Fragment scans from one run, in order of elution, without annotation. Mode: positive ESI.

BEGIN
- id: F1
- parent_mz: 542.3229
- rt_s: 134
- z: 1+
m/z,norm. int.
183.9934,12
483.1994,100
524.2763,22
END

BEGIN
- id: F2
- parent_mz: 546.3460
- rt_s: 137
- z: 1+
m/z,norm. int.
183.9809,47
184.9815,19
185.9764,10
485.1080,12
528.2983,100
529.1947,5
END

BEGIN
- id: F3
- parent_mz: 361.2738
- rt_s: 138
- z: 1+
m/z,norm. int.
90.9240,11
94.9587,8
104.9650,14
106.9406,9
116.9619,21
118.9929,22
120.9892,12
128.9503,16
130.9731,24
133.0787,19
145.0872,11
147.0836,12
156.9860,21
159.0283,11
161.0355,13
171.0233,26
175.0662,13
185.0551,16
187.0999,11
189.0414,12
199.0576,13
201.0719,16
203.0488,75
213.1501,10
227.1202,8
241.2296,11
269.1423,100
287.1770,18
END

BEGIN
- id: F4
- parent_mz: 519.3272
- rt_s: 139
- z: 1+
m/z,norm. int.
183.9495,46
184.9351,11
460.1769,7
500.3569,5
501.2654,100
END

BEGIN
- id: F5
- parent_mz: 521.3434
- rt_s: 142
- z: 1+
m/z,norm. int.
183.9576,63
184.9991,16
503.2745,100
END

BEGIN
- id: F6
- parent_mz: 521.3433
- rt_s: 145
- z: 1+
m/z,norm. int.
183.9936,65
184.9858,18
502.3363,5
503.3010,100
END

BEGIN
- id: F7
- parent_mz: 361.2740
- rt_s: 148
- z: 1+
m/z,norm. int.
90.9400,14
104.9728,15
116.9426,16
118.9785,19
120.9838,12
128.9581,16
130.9745,24
132.9745,19
143.0624,9
144.9716,13
146.9963,14
156.9916,19
159.0303,10
161.0318,12
171.0120,29
173.1514,9
175.0457,15
185.0637,20
187.0727,12
189.1891,12
199.0590,13
201.0823,15
203.0743,71
213.0383,9
241.0983,11
269.1377,100
271.1904,10
287.1471,16
END

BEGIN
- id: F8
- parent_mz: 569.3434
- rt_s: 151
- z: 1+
m/z,norm. int.
184.0002,54
184.9556,11
550.3984,14
551.2854,100
END

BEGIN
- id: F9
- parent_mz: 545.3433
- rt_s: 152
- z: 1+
m/z,norm. int.
183.9854,57
185.0128,13
527.2930,100
END

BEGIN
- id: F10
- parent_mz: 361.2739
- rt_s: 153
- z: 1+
m/z,norm. int.
91.0096,12
105.0712,13
106.9798,9
116.9810,17
119.0925,24
121.0941,11
129.0410,16
130.9694,25
132.9918,17
144.9808,11
146.9885,12
157.0050,21
159.0051,12
161.0280,12
171.0525,23
173.0703,10
175.0731,15
185.1002,18
187.0815,11
199.0731,14
201.0953,14
203.0783,73
213.0685,12
227.1397,8
241.1854,11
269.1578,100
271.3156,9
287.2717,15
END

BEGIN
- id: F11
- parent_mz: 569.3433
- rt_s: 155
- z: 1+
m/z,norm. int.
183.9869,55
185.0140,11
550.3865,18
551.3145,100
END

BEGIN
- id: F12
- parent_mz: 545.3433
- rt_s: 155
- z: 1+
m/z,norm. int.
183.9866,57
184.9728,13
527.2715,100
END

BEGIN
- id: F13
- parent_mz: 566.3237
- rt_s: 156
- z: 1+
m/z,norm. int.
183.9701,12
507.2068,100
548.2611,26
END

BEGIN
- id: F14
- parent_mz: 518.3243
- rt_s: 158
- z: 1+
m/z,norm. int.
183.9766,42
459.2692,17
500.2813,100
END

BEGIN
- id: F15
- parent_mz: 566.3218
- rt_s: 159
m/z,norm. int.
183.9703,12
507.1960,100
548.2545,27
END

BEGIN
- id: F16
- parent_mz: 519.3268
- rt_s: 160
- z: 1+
m/z,norm. int.
183.9492,32
185.0677,8
460.1619,17
501.2943,100
END

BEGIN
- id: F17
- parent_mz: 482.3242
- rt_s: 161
m/z,norm. int.
183.9972,25
341.2379,19
464.2469,100
END

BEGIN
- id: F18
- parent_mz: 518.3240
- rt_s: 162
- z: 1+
m/z,norm. int.
184.0035,41
459.1893,23
500.2987,100
END

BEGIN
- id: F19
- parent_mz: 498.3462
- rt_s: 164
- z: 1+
m/z,norm. int.
183.9518,25
184.9738,12
186.0672,8
437.2683,13
480.3097,100
END

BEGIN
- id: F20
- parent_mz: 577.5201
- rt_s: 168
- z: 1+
m/z,norm. int.
135.0660,13
136.9579,4
149.0130,10
151.1508,6
163.1767,5
165.1066,9
221.1165,6
239.1767,28
247.1790,26
265.1722,100
303.2816,3
313.1915,30
321.2768,16
488.3472,6
503.4241,9
519.1898,16
559.3360,7
560.2172,45
END

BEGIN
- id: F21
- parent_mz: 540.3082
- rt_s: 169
m/z,norm. int.
156.0462,6
385.2249,100
479.1768,4
481.2331,17
510.5505,4
522.1584,91
END

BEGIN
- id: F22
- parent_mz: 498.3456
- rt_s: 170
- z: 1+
m/z,norm. int.
184.0964,26
185.0693,12
186.0905,11
437.1417,14
478.3187,4
480.2844,100
END

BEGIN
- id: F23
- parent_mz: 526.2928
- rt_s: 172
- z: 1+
m/z,norm. int.
124.8923,5
180.9614,17
269.1130,4
293.1717,3
311.1890,8
385.1963,100
465.1980,7
467.2561,3
483.2968,4
507.5667,7
508.1592,97
END

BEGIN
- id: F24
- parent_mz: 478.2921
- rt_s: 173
m/z,norm. int.
263.2224,3
283.2535,4
337.2082,74
417.0728,8
419.1910,80
460.1325,100
460.6725,4
END

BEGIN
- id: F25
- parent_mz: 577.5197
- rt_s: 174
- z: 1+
m/z,norm. int.
135.0087,13
137.1585,3
149.0901,13
151.1441,6
153.1429,3
163.0506,7
165.1214,10
177.1438,5
193.1247,4
221.0447,9
239.0915,28
247.1772,33
265.1953,100
297.2343,4
313.2350,36
321.2376,13
355.0425,3
488.3412,3
503.3547,13
519.2433,18
546.8235,3
559.0590,5
560.1644,50
END

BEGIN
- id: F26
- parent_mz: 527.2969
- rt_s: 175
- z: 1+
m/z,norm. int.
124.9406,7
180.8718,36
182.0392,4
270.3366,4
312.1858,4
385.2986,8
386.2948,75
466.2867,4
468.2505,5
509.1610,100
END

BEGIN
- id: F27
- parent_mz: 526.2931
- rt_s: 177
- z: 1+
m/z,norm. int.
124.9850,4
180.9539,18
269.1349,4
293.2051,4
311.1781,7
385.1986,77
465.2854,6
507.4247,4
508.1559,100
END

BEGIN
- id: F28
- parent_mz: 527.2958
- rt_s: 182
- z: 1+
m/z,norm. int.
124.9984,17
181.0562,54
182.0049,8
185.1601,4
199.1278,4
200.2582,4
270.3092,11
294.1769,3
373.3286,4
386.3411,39
429.2125,9
466.2782,8
468.1214,10
484.3802,5
509.1152,100
END

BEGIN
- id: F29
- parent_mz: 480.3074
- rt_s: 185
m/z,norm. int.
281.1921,3
331.1992,4
339.2274,85
419.1816,5
420.1647,9
421.1926,25
451.2571,49
462.1744,100
END

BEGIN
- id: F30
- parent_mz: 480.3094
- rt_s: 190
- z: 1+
m/z,norm. int.
314.3196,5
331.1363,9
339.2483,99
419.2899,7
420.2037,17
421.2201,43
436.8788,3
451.3440,42
462.1690,100
471.1792,4
END

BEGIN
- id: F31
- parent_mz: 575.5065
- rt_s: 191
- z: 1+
m/z,norm. int.
135.1385,10
149.0429,13
151.1211,7
152.9904,4
163.1582,4
165.1341,8
187.1045,3
191.1900,5
209.1079,3
221.1974,5
239.1024,34
247.2003,25
264.2243,4
265.1905,100
297.3000,3
313.2344,29
321.3320,17
488.2396,6
503.4530,11
519.3176,20
559.0636,4
560.1289,74
END

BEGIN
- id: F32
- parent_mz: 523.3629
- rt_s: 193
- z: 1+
m/z,norm. int.
183.9843,46
184.9894,15
185.9904,6
505.3103,100
END

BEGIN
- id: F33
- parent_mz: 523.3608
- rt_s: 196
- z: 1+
m/z,norm. int.
183.9598,47
185.0178,12
186.0115,6
505.3383,100
END

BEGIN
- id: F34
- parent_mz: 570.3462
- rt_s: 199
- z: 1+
m/z,norm. int.
183.9728,38
184.9559,6
185.9700,3
551.3184,12
552.2874,100
END

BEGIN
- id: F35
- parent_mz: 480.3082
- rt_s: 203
m/z,norm. int.
339.2539,77
419.2043,6
420.2723,27
421.2001,87
451.3263,9
462.1536,100
END

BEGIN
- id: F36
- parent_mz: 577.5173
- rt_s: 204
m/z,norm. int.
135.1049,3
149.1515,3
221.0870,3
239.0576,9
247.2727,8
265.1681,32
313.2055,10
321.3136,5
503.5081,6
519.3486,19
559.1697,3
560.1528,100
END

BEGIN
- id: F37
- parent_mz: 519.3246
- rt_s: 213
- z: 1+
m/z,norm. int.
184.0497,4
459.2328,19
460.2132,100
501.3460,16
END

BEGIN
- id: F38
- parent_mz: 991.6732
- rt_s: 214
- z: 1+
m/z,norm. int.
478.3183,36
496.2857,100
510.3865,8
599.2491,15
END

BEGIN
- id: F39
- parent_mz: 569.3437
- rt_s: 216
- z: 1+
m/z,norm. int.
183.9956,66
184.9863,13
550.3318,9
551.3171,100
END

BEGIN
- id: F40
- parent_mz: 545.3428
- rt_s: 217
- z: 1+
m/z,norm. int.
183.9729,40
184.9992,10
485.2201,4
486.2367,25
527.2999,100
END

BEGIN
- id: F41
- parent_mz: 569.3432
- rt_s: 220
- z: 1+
m/z,norm. int.
183.9790,75
184.9870,15
550.3234,3
551.2830,100
END

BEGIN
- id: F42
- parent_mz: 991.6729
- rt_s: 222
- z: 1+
m/z,norm. int.
478.3225,37
496.3031,100
510.2716,8
599.2177,15
END

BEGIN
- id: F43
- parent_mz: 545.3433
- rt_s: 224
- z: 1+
m/z,norm. int.
183.9551,87
184.9838,22
485.2621,4
486.2145,19
527.2954,100
END

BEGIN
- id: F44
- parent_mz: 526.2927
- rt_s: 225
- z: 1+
m/z,norm. int.
124.9953,33
147.0037,10
171.1261,10
181.0065,100
183.9603,7
186.1370,4
203.0442,4
269.1817,15
385.2381,16
412.8615,4
464.3592,9
465.3346,55
466.6738,15
467.3110,20
479.4955,4
505.3155,8
507.3497,38
508.1882,57
509.2991,18
END

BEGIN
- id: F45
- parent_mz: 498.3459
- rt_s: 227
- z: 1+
m/z,norm. int.
184.0011,20
184.9729,10
185.9960,7
478.3209,4
480.2852,100
END

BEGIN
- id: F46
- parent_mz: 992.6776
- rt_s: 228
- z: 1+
m/z,norm. int.
478.2915,33
479.2814,12
496.2917,100
497.2867,34
510.2856,7
599.2235,15
600.2389,8
END

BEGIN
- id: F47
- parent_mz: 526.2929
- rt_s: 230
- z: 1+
m/z,norm. int.
119.1364,4
124.9960,28
147.1324,7
157.0804,7
171.0110,6
181.0145,100
185.1342,6
199.0446,9
203.1009,5
269.2278,34
465.3871,15
466.5339,6
467.3038,20
507.3889,35
508.3184,4
509.4110,4
END

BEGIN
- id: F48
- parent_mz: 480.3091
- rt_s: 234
m/z,norm. int.
162.9969,4
339.2478,61
419.2200,8
420.2057,28
421.2099,72
462.1364,100
END

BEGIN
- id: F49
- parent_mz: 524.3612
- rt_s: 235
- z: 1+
m/z,norm. int.
183.9990,29
184.9917,11
185.9722,9
463.2241,9
504.3205,3
506.3151,100
END

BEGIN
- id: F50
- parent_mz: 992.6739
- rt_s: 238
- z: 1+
m/z,norm. int.
478.2599,27
479.4659,24
496.3491,100
497.2966,74
510.2431,7
511.4140,10
599.3111,10
600.3381,16
END

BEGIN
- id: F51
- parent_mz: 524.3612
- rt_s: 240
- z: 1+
m/z,norm. int.
183.9630,27
185.0022,11
186.0276,7
463.1996,4
504.3382,4
506.3555,100
END

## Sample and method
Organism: Mus musculus
MS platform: LTQ-FT Thermo Scientific
Material: hepatocyte lipid droplets
Method: phospholipid positive mode LC-MS, FT-ICR
Treatment: fasted, normal chow diet
Genotype: wild type
Study: MetaboLights MTBLS26 - GNPS Lipidomic analysis of lipid droplets from murine hepatocytes reveals distinct signatures for nutritional stress.
